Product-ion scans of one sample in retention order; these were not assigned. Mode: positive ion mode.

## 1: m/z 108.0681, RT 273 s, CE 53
54.3307  85, 61.2680  100, 64.9903  97, 90.0487  96

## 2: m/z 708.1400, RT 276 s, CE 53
50.9882  10, 91.9511  52, 92.0164  13, 106.0656  26, 134.0608  100, 607.4670  15, 627.1063  16, 689.4648  17,
689.6007  17

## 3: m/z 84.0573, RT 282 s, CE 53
51.8190  46, 54.7679  47, 56.0499  100, 57.3501  47, 59.6323  55, 61.8698  49, 63.5351  45, 67.1900  54,
75.3502  45, 75.4174  51, 77.6436  52

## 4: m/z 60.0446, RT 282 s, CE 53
60.0448  100, 60.0812  27

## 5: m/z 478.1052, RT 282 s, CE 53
106.0654  22, 108.0123  14, 134.0603  100, 151.0867  20

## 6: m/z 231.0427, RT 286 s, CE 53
51.7668  65, 60.6892  76, 71.3908  82, 75.0381  83, 86.0380  79, 91.9507  100, 109.2819  78, 111.8286  87,
197.5115  84

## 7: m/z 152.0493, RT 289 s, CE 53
57.0454  10, 61.0022  100, 81.0833  11, 87.0176  26, 90.0002  13, 105.0415  14

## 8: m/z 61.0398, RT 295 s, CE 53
61.0401  100

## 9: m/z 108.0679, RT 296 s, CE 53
52.8206  100, 91.9494  90, 104.0527  88

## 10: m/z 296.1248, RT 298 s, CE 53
57.1596  78, 58.5069  75, 63.2592  80, 83.8247  98, 91.9510  100, 111.7659  90, 116.0089  80, 150.5129  84

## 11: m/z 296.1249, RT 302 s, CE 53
52.1073  69, 73.0162  88, 93.8948  100, 124.2864  93, 146.2925  98, 176.1772  95, 248.3512  86

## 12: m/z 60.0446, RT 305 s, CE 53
60.0448  100, 60.0812  29

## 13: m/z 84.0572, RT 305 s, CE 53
53.3692  18, 56.0499  100, 60.7187  17, 63.3878  15

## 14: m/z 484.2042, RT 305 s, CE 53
91.9517  100, 110.0678  63, 197.8521  69, 331.7290  81

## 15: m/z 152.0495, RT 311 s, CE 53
60.8861  5, 61.0021  100, 73.9661  5, 87.0176  20, 90.0002  12, 91.9487  9, 91.9534  6, 105.0412  6,
121.0421  6, 134.0265  16, 152.0501  9

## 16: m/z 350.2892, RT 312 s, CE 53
70.0653  37, 72.0551  14, 117.0909  17, 164.8530  17, 165.9671  18, 244.2281  26, 266.2823  15, 276.0605  15,
292.2798  22, 350.2911  100

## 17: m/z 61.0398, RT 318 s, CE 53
61.0401  100

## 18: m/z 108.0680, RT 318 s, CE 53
63.1010  91, 69.8315  97, 74.9947  100, 80.1563  86

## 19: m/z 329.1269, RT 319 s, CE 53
81.0449  78, 122.0717  100, 212.1371  29, 329.1292  47

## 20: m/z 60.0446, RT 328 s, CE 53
58.9089  1, 60.0449  100, 60.0812  30

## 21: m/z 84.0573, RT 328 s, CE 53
55.3116  13, 56.0500  100, 73.5151  16, 78.5452  17

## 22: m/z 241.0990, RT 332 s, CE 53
50.9001  10, 52.9388  9, 89.0387  14, 91.9480  24, 91.9527  14, 116.0574  12, 127.0125  94, 128.0161  100,
129.0653  12, 137.8668  10, 166.0317  12, 174.0168  12, 182.0636  18, 241.1009  43

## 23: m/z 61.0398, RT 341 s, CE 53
61.0401  100

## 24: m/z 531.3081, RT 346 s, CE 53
77.9690  41, 79.0542  77, 91.0545  85, 91.9501  100, 94.9417  40, 105.0703  49, 129.0706  35, 129.9672  45,
182.8282  50, 514.2855  73

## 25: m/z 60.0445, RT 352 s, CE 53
50.9330  1, 60.0448  100

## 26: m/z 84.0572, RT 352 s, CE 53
56.0499  100, 75.2180  17, 80.1737  15

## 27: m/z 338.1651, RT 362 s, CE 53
58.9606  36, 61.0288  38, 85.0744  62, 98.0781  56, 111.0813  99, 113.0969  71, 129.1046  100

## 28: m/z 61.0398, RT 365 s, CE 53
61.0401  100

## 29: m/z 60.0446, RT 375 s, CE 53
60.0448  100, 60.0812  15

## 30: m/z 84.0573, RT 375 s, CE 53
53.0248  16, 56.0499  100, 69.0224  19

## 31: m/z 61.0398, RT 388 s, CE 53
61.0401  100

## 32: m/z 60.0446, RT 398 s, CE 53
60.0448  100, 60.0812  8

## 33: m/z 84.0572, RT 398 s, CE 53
56.0499  100, 59.9365  13

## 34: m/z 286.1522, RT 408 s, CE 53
59.0263  18, 59.0681  32, 61.0837  18, 77.0915  100, 85.0286  17, 91.1072  22, 116.1283  17, 119.1020  38,
146.0948  18, 166.1112  19, 268.1443  24, 286.1541  28

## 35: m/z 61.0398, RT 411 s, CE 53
61.0401  100

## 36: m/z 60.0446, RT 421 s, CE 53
60.0449  100, 60.0812  8

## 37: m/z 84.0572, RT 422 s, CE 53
56.0500  100, 60.9370  13, 74.0965  14

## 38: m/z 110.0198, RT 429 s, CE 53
52.9747  28, 53.0249  32, 58.0655  100, 59.0735  54

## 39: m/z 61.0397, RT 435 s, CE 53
61.0401  100

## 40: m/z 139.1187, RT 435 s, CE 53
56.3038  26, 76.7856  30, 88.1837  31, 89.8709  27, 92.1104  100

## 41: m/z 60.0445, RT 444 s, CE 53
60.0448  100, 60.0812  10

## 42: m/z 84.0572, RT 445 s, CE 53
56.0499  100, 74.0966  12

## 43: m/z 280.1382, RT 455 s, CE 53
55.0546  89, 72.0811  100, 86.0965  71, 99.9573  46, 114.0915  58, 118.0863  50, 120.0217  49, 126.0197  48,
140.9614  42, 162.9133  42, 182.1363  39

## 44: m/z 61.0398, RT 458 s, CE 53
61.0401  100

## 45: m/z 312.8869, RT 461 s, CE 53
61.0112  100, 64.0431  56, 91.9480  69, 177.8349  61

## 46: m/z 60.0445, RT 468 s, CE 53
60.0448  100, 60.0560  13, 60.0812  12

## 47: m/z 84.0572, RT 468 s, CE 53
56.0499  100, 74.0967  13

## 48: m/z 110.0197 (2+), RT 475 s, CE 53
53.5931  34, 55.0268  41, 57.6231  38, 66.4431  35, 72.6435  42, 73.7944  42, 80.1219  44, 83.7717  51,
90.0034  38, 91.9508  100, 98.8427  44, 155.8545  45, 158.7871  52, 199.5280  41

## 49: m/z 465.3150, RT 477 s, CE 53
55.0547  27, 91.9505  43, 98.9846  24, 212.8687  23, 446.2250  31, 465.3169  100

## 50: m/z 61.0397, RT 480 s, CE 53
61.0401  100

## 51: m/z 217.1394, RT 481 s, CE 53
57.0524  7, 85.0285  21, 85.0746  31, 98.0780  13, 100.0938  10, 101.0696  20, 111.0813  100, 114.0729  8,
128.1081  7, 129.1049  94, 140.0798  7, 170.1314  8, 176.1140  5, 217.1403  37

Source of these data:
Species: Rattus norvegicus
Mass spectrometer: Thermo Q Exactive Orbitrap
Preparation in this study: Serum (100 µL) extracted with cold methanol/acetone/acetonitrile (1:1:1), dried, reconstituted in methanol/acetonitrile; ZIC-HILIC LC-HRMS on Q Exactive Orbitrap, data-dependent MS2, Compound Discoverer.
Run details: material: serum; time: 3 weeks treatment; health: control (group housed); treatment: fluoxetine; dose: 15 mg/kg/day
Project: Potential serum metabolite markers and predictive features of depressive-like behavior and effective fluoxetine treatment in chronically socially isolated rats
